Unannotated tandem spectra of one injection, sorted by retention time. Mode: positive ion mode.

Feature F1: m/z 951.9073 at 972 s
951.696 | 5
951.736 | 7
951.749 | 7
951.775 | 7
951.805 | 10
951.862 | 20
951.897 | 100
951.914 | 67
951.923 | 49
951.936 | 41
951.954 | 18
951.984 | 7
952.102 | 7
952.276 | 5

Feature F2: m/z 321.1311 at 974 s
59.065 | 7
262.977 | 7
321.132 | 100

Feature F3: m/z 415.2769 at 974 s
59.062 | 7
88.117 | 13
356.943 | 13
415.273 | 73
415.281 | 100

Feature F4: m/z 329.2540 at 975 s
98.985 | 67
174.988 | 100
176.990 | 67
250.996 | 84
252.992 | 100
329.254 | 100

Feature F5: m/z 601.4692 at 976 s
592.936 | 16
601.461 | 100
601.478 | 67

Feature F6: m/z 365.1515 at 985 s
58.073 | 5
307.075 | 10
320.973 | 10
365.150 | 42
365.155 | 100

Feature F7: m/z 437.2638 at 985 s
59.062 | 15
181.020 | 23
377.123 | 23
377.192 | 23
377.203 | 23
378.136 | 15
379.206 | 23
379.244 | 15
437.260 | 77
437.269 | 100

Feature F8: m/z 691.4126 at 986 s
301.132 | 27
301.137 | 27
301.142 | 36
413.259 | 85
413.267 | 89
413.273 | 36
691.404 | 59
691.422 | 100

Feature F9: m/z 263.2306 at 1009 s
81.044 | 49
104.994 | 100
105.001 | 76
132.135 | 100
132.141 | 100
180.977 | 49
202.972 | 76
204.943 | 76

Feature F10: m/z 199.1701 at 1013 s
69.073 | 24
111.115 | 38
111.120 | 32
157.096 | 32
157.974 | 38
158.008 | 100
158.015 | 62
199.167 | 74

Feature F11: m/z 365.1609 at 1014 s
59.061 | 11
365.161 | 100
365.166 | 55

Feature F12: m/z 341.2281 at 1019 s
59.063 | 31
179.024 | 23
239.085 | 15
341.227 | 69
341.232 | 100

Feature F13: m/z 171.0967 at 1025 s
55.068 | 12
89.072 | 38
129.104 | 24
171.098 | 100

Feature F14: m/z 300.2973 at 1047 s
89.061 | 8
133.083 | 13
177.114 | 8
242.047 | 13
283.152 | 8
283.162 | 21
283.169 | 54
283.176 | 100
283.183 | 29

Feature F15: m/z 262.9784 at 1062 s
81.049 | 10
104.992 | 10
132.134 | 16
132.139 | 26
132.143 | 16
202.975 | 10
204.946 | 10
262.979 | 100

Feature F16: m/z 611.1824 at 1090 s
267.987 | 4
355.074 | 4
356.065 | 8
380.870 | 4
402.936 | 4
415.031 | 4
424.863 | 4
464.848 | 4
486.980 | 4
506.904 | 4
522.992 | 4
611.175 | 100
611.189 | 66

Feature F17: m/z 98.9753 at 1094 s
54.985 | 6
54.990 | 12
54.995 | 6
54.999 | 3
55.006 | 3
55.986 | 3
58.064 | 9
58.070 | 15
71.960 | 3
72.050 | 9
80.974 | 9
98.973 | 100
98.976 | 79

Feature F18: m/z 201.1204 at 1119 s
98.977 | 32
142.027 | 26
142.033 | 71
142.038 | 100
159.112 | 26
159.965 | 32
201.119 | 45
201.123 | 94

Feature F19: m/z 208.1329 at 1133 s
149.058 | 18
166.130 | 18
191.126 | 18
208.135 | 100

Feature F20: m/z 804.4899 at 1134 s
680.746 | 10
773.441 | 4
773.783 | 4
773.862 | 4
774.400 | 4
782.212 | 4
782.347 | 4
782.631 | 4
802.055 | 4
804.482 | 60
804.498 | 100

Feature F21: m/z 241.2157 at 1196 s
140.000 | 52
180.973 | 52
180.976 | 100
180.982 | 74
185.134 | 37
199.143 | 37

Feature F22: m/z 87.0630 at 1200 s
59.050 | 16
59.057 | 16
70.030 | 8
70.067 | 8
87.060 | 100

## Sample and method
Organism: Homo sapiens
Preparation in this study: Plasma lipid extraction; UPLC (ACQUITY H-Class) coupled to TripleTOF 5600 mass spectrometer.
Sample: clinical group: cervical cancer; material: plasma
Study: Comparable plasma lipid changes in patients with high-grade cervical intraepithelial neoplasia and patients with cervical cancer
